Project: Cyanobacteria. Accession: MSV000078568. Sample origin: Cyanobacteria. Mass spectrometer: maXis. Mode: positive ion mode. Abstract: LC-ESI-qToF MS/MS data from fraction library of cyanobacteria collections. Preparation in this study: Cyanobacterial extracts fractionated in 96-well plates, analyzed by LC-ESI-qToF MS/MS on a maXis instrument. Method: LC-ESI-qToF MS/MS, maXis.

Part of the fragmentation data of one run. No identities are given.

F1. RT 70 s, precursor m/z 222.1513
strong (>30%): 222.149 162.974
medium (5-30%): 178.947 134.955 161.132 163.072 121.066 141.046 97.974 196.953 190.927 180.984 95.086 203.099 107.084 165.944 182.988 177.960 185.156 197.966 119.088 151.149 219.888 135.958 152.969 182.961 205.049 143.994

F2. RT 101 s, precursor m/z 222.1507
strong (>30%): 222.150
medium (5-30%): 121.065 134.956 103.055 141.961 203.180 180.946 162.977 180.983 151.927 149.996 146.105 100.982 177.022 181.101 135.919 148.072 197.985 220.000 155.053 100.856 134.978 196.956 198.139 178.943 193.119 188.072 209.086

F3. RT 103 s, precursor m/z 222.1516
strong (>30%): 222.149
medium (5-30%): 121.065 162.972 180.986 78.109 135.091 175.147
weak (<5%): 206.128 105.035 160.976 153.092 185.115 151.070 178.944 204.933 160.199 132.052 152.958 196.954 128.058 163.149 187.111 207.176 63.027 134.957 143.942 147.045 89.939

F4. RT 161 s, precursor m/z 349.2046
strong (>30%): 301.181 313.178 295.166 269.190 297.188 257.153 277.157 286.185 203.102 257.187 267.175 269.095 270.163 107.057
medium (5-30%): 213.986 274.135 167.065 233.116 315.197 117.064 139.112 330.164 109.097 271.168 331.188 121.107 247.967 249.156

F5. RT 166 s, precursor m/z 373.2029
strong (>30%): 373.199 371.181
medium (5-30%): 313.204 370.298 348.701 160.126 138.068 338.222 243.181 370.229 357.123 179.103 321.163 298.850 346.161 237.165 233.153 234.035 249.109 252.048 362.695 114.014 310.141 340.186 149.059 159.080 327.163 137.046

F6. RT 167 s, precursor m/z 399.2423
strong (>30%): 399.238
medium (5-30%): 331.189 161.097 285.179 304.198 131.081 174.104 313.181 145.106 380.677 255.122 235.150 163.144 123.081 215.154 237.950 263.736 357.240 82.081 161.135 345.212 109.072 143.093 267.178 163.113 197.084 249.025 332.189

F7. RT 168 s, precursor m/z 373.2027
strong (>30%): 373.199 371.184
medium (5-30%): 229.075 290.153 293.170 340.215 147.083 169.109 355.172 371.236 269.150 333.041 230.028 217.161 359.160 163.108 208.140 245.115 324.140 239.007 252.051
weak (<5%): 334.841 257.166 331.181 183.073 308.157 311.182 165.050

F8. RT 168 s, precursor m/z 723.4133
strong (>30%): 373.200 374.202
medium (5-30%): 371.184 372.184 375.207 361.195
weak (<5%): 355.188 239.176 309.133 211.061 389.194 203.144 327.191 376.222 373.273 145.099 327.318 372.944 377.193 721.378 243.066 347.142 368.181 378.246 181.122 294.897 391.206 553.323

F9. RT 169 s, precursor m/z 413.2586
strong (>30%): 371.181 373.198 331.192
medium (5-30%): 313.177 372.184 374.198 345.204 285.184 295.178 389.191 327.195 363.222 145.101 159.122 120.093 314.178 173.129 317.218 133.103 183.114 151.080 187.112 171.117 199.148 211.113 359.216 143.084 333.206

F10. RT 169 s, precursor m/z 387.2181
strong (>30%): 387.213 349.200
medium (5-30%): 371.187 357.196 314.207 368.177 133.101 156.095 313.158 342.177 271.171 378.711 216.065 141.091 273.144 302.137 377.198 187.115 149.025 166.041 179.145 349.106 135.082 149.132 345.202 241.199 267.195 309.171

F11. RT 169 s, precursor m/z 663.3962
strong (>30%): 333.204 331.190 313.177
medium (5-30%): 334.211 314.180 295.170 332.194 285.184 149.132 315.195 189.090 293.169 297.181 203.106 161.133 349.197 251.180 267.179 177.127 125.098 249.144 210.131 257.154 197.130 249.165 281.128 173.133 144.089

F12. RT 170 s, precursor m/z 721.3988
strong (>30%): 371.182 373.198 372.186
medium (5-30%): 374.198
weak (<5%): 389.190 309.131 355.187 309.168 719.369 550.282 343.179 375.170 377.223 391.205 330.168 375.207 551.283 315.216 509.752 414.229 543.271 362.213 376.197

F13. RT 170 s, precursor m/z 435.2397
strong (>30%): 435.234
medium (5-30%): 433.231 405.227 351.706 138.103 316.156 215.183 318.234 416.711 400.216 166.092 145.032 295.163 394.698 392.200 433.207 188.072 219.142 268.178 135.084 349.043 213.092 305.146 317.862 354.964 203.067 308.195 355.125

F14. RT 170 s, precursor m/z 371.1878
strong (>30%): 371.184
medium (5-30%): 162.098 211.064 301.687 369.148
weak (<5%): 127.080 333.205 353.683 156.090 162.058 312.123 330.182 301.193 309.699 341.177 350.267 162.017 193.068 206.988 311.235 291.197 303.161 320.681 340.185 337.676 347.194 160.990 165.053

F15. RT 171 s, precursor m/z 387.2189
strong (>30%): 387.215
medium (5-30%): 349.199 313.179 371.176 301.178 307.154
weak (<5%): 271.034 187.108 239.139 278.986 285.191 147.122 370.699 215.192 368.172 370.167 196.130 145.104 210.111 189.097 316.168 275.134 325.226 379.187 385.151 181.107 240.036 354.941

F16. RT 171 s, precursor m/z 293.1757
strong (>30%): 293.173 291.156
medium (5-30%): 160.133 291.124 235.167 142.121 291.192 259.133 273.217 275.161 193.079 140.109 121.028 249.119 286.211
weak (<5%): 132.051 274.214 121.105 192.077 159.113 196.088 272.096 156.098 181.091 184.112 200.081 217.055 141.107

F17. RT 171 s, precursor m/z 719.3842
strong (>30%): 371.183
medium (5-30%): 372.186 373.195 389.195
weak (<5%): 307.157 374.197 375.213 390.201 353.184 307.116 372.132 307.193 355.167 387.207 435.229 353.153 423.166 369.184 367.179 359.224 195.089 354.151

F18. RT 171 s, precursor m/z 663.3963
strong (>30%): 333.206 331.190 313.178
medium (5-30%): 295.169 334.211 285.183 267.172 332.192 314.181 315.193 189.093 335.212 175.074 269.193 177.087 293.176 229.122 239.124
weak (<5%): 240.181 173.098 217.123 197.131 297.185 255.172 215.113 201.130 125.097 296.177

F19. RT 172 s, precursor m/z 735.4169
strong (>30%): 387.214
medium (5-30%): 388.218 371.183 389.216
weak (<5%): 373.196 372.187 405.229 435.234 559.296 347.222 323.111

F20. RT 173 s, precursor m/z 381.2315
strong (>30%): 381.227
medium (5-30%): 379.252 313.180 295.172 145.101 363.220 333.205 297.181 159.117 327.197 207.115 267.175 157.100 345.206 285.185 189.088 315.197 211.146 169.101 346.213 179.082 317.210 379.218 301.181 173.133 286.186 299.201 239.180

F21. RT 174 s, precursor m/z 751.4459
strong (>30%): 387.215
medium (5-30%): 403.209 388.214 371.182 401.231 435.234 405.220
weak (<5%): 404.211 372.187 389.213 582.814 582.305 391.203 333.197 339.175 574.302 347.227 574.810

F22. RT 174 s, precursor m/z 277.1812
strong (>30%): 277.177 275.162 244.107
medium (5-30%): 257.130 253.115 194.077 197.134 235.110 157.100 275.198 236.195 175.800 150.051 191.085 233.103 164.113 195.102 197.084 212.100 156.098 190.096 177.128 151.040 215.093 259.158 268.152 121.030 227.152

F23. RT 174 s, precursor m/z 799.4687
strong (>30%): 435.235
medium (5-30%): 436.240 387.212 437.243 405.225
weak (<5%): 388.215

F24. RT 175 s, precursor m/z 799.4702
strong (>30%): 435.235
medium (5-30%): 436.238 387.215 437.244
weak (<5%): 405.224 388.216

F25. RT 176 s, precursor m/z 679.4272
strong (>30%): 347.220 329.211 315.196 297.184 333.205 251.179
medium (5-30%): 298.189 269.189 334.209 269.143 229.115 109.063 270.192 177.126 195.114 345.166 267.159 305.212 105.071 348.222 287.205 316.194 137.059 279.174 121.105 121.067 185.131 317.205

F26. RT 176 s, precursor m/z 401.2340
strong (>30%): 401.229
medium (5-30%): 399.236 331.206 399.159
weak (<5%): 325.176 332.185 298.805 393.217 132.040 138.091 165.072 188.121 211.148 347.240 381.220 387.277 349.675 281.194 194.087 200.143 317.208 376.194 348.311 169.084 314.151 138.044 183.122 225.159

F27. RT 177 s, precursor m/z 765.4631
strong (>30%): 387.214 401.229
medium (5-30%): 388.216 402.234 389.217 403.210 357.201 419.240
weak (<5%): 355.187 765.453 353.168 273.146 347.225 371.208 391.200 435.233 385.185 413.257 453.238 351.191 361.234 495.725 292.945 219.177 359.148 464.190 277.164 329.138

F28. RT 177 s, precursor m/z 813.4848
strong (>30%): 435.235
medium (5-30%): 436.238 401.229 813.474
weak (<5%): 437.244 402.232 405.223 449.247

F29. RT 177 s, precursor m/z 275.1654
strong (>30%): 273.186 273.145 244.107
medium (5-30%): 87.925 133.103 252.117 217.123 258.122 159.082 104.068 173.136 197.089 152.961 157.101 272.920 139.016 187.042 130.910 194.073 121.102 150.071 262.010 109.067 169.098 180.948 227.104 140.039 205.080

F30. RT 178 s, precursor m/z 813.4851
strong (>30%): 435.235
medium (5-30%): 401.230 436.238 402.231 437.241
weak (<5%): 453.245 405.225

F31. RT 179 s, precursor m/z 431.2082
strong (>30%): 431.202 429.181
medium (5-30%): 387.169 403.211 429.290 428.270 429.149 147.117 171.128 401.229 336.244 381.236 268.152 361.149 400.212 230.085 323.134 161.094 392.180 201.135 376.198 233.125 428.207 143.090 409.723 149.027 155.943 233.104

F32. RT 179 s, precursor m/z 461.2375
strong (>30%): 461.235 401.227
medium (5-30%): 381.229 402.232 459.245 447.230 378.180 369.214 369.157 424.234 432.232 323.137 231.139 363.225 426.735 430.330 304.199 438.220 261.083 129.052 429.344 205.086 253.195 331.224 429.175 193.159 217.125 203.107

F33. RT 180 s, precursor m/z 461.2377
strong (>30%): 401.230 459.233 402.235
medium (5-30%): 419.237 249.112 429.208 392.243 398.188 426.238 256.092 352.158 262.107 187.119 189.170 275.217 285.183 435.206 367.183 389.258 204.146 297.740 223.148 446.814 459.161 229.156 386.249 436.220 445.229

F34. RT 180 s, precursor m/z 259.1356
strong (>30%): 213.058 257.132 245.003 157.070 239.119 252.018 239.009 248.126 257.245 217.095 160.094 177.072 238.131 239.153 214.053 223.998 133.103 146.045 221.105 135.082 145.109 223.181 209.106 190.140 171.073 198.099 222.139 257.100

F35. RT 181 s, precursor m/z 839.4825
strong (>30%): 401.229 461.231
medium (5-30%): 402.236 462.237 460.235 447.198 403.233 795.399 457.204 407.180 459.236 449.248 450.258 405.231 461.170 438.263 839.472 414.192 479.382
weak (<5%): 429.198 231.097 338.207 405.197 437.188 361.237 377.423 462.349 404.677

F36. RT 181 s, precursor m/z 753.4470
strong (>30%): 389.213 421.241 375.216 373.199
medium (5-30%): 267.170 420.242 357.193 374.197 175.112 388.217 402.238 401.231 249.164 375.183 373.169 422.237 143.088 157.102 461.235 391.214 321.166 376.210 390.211 205.083 333.208 381.224 361.223 241.156

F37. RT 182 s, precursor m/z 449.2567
strong (>30%): 449.250 447.197
medium (5-30%): 331.228 371.185 119.085 317.176 405.231 305.125 446.286 419.243 430.817 415.209
weak (<5%): 432.168 447.288 447.354 273.190 147.100 264.195 312.126 314.112 345.193 179.108 414.706 230.091 181.127 406.698 414.202 251.167

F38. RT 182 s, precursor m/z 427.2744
strong (>30%): 313.181 331.190 285.180 267.175 125.095
medium (5-30%): 183.119 201.127 147.114 345.209 159.078 169.098 249.161 189.096 425.232 157.099 132.092 195.117 253.149 251.140 359.221 238.109 408.252 343.146 199.121 239.177 167.107 189.055 406.253

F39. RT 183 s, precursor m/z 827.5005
strong (>30%): 449.252 447.198
medium (5-30%): 402.218 359.176 501.184 429.682 448.224 448.544 403.258 474.263 454.251 308.205 452.268 511.316 241.082 449.326 453.200 401.199 399.133 450.251 451.219 510.344 753.008 454.875 184.071 307.203 450.311 545.236

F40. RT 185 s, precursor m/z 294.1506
strong (>30%): 294.147
medium (5-30%): 160.132 157.099 258.159 110.881 183.079 129.075 142.127 131.088 243.187 191.039 223.109 193.993 243.088 258.092 232.151 153.903 211.174 276.188 244.172 271.207 145.104 199.112 148.118 188.061 277.184 109.099 247.126

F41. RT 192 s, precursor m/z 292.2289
strong (>30%): 292.226
medium (5-30%): 273.216 276.196 151.074 160.134 290.180 232.175 274.225 223.171 290.250
weak (<5%): 232.927 181.124 142.126 267.133 261.115 143.088 236.118 271.129 289.285 105.071 211.119 273.249 273.190 135.006 232.084 135.081 140.106 177.130

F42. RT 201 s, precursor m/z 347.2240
strong (>30%): 347.219
medium (5-30%): 345.234 161.137 285.182 159.121 269.185 313.171 317.212 219.173 261.204 299.197 276.085 270.202 249.109 287.214 105.071 162.973 254.197 310.157 313.115 157.116 251.117 125.065 249.186 179.070 186.096 195.119 288.200

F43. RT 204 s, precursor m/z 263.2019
strong (>30%): 263.200 261.130
medium (5-30%): 233.155 247.197 126.056 246.189 177.074 223.206 218.118 145.104 165.091 205.120 223.945 247.172 165.040 175.075 206.193 201.073 91.059 120.089 190.118 240.110 146.100 187.118 151.070 216.141 224.097 231.058

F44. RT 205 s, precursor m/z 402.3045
strong (>30%): 402.300
medium (5-30%): 372.287 166.125 180.135 373.287 354.275 200.163 374.244 234.190 373.071 341.138 154.110 267.172 177.095 191.149 158.105 236.201 145.099 328.233 297.153 343.224 399.206 172.123 218.159 324.147 383.216 150.100 202.082

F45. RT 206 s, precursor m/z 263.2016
strong (>30%): 263.198
medium (5-30%): 261.129 223.206 205.195
weak (<5%): 233.156 235.175 243.082 261.187 151.075 126.059 200.101 247.892 173.133 185.122 216.092 224.208 196.130 149.135 191.848 259.074 226.103 141.074 187.115 192.096 257.035 124.070 145.082 177.090

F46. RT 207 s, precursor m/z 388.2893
strong (>30%): 388.285
medium (5-30%): 358.273 333.205 152.107 359.279 133.102
weak (<5%): 149.021 192.140 386.196 340.258 369.241 334.202 191.140 304.677 287.144 358.206 315.196 173.143 354.285 243.159 288.122 386.231 223.993 273.151 231.127 107.097 149.090 153.110

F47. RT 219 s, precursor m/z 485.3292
strong (>30%): 485.324
medium (5-30%): 483.306
weak (<5%): 482.333 443.233 389.225 444.924 253.206 467.261 125.094 246.922 372.207 447.770 459.274 181.103 314.190 401.285 255.182 364.668 159.145 467.348 384.257 413.832 201.113 246.110 195.117 233.937 243.774 263.164

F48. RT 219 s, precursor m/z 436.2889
strong (>30%): 436.285 406.274
medium (5-30%): 200.110 434.285 303.217 197.132 298.169 357.209 406.350 282.216 161.135 344.235 407.285 243.181 313.260 147.112 151.111 408.274 133.112 149.066 276.208 379.288 255.176 407.341 419.323 119.088 395.220 332.225

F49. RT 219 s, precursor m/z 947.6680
strong (>30%): 485.323 483.310 486.328
medium (5-30%): 484.309 133.984 943.984 893.034 426.936 515.392 483.747 473.268 482.270 568.872 486.253 266.974 343.158 357.190 395.873 515.320 483.149 671.265 903.715 435.169 413.877 889.155 484.891 945.642 529.372

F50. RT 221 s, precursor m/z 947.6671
strong (>30%): 485.324 486.327 483.309
medium (5-30%): 487.321 484.306 945.662 945.630
weak (<5%): 928.807 515.383 572.271 482.314 435.236 488.262 352.405 514.277 396.230 635.989 804.459 485.172 705.409 468.182 903.877 484.239 485.397 901.390 354.972 549.348 717.878

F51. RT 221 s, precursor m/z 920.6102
strong (>30%): 458.265 485.324
medium (5-30%): 486.327 459.270 483.313 463.251 920.604 677.976 484.316 580.694 460.280 264.868 413.270 445.327 133.984 320.208 231.218 397.201 433.150 133.108 456.298 486.835 528.242 396.872 455.306 401.252 465.265 487.311
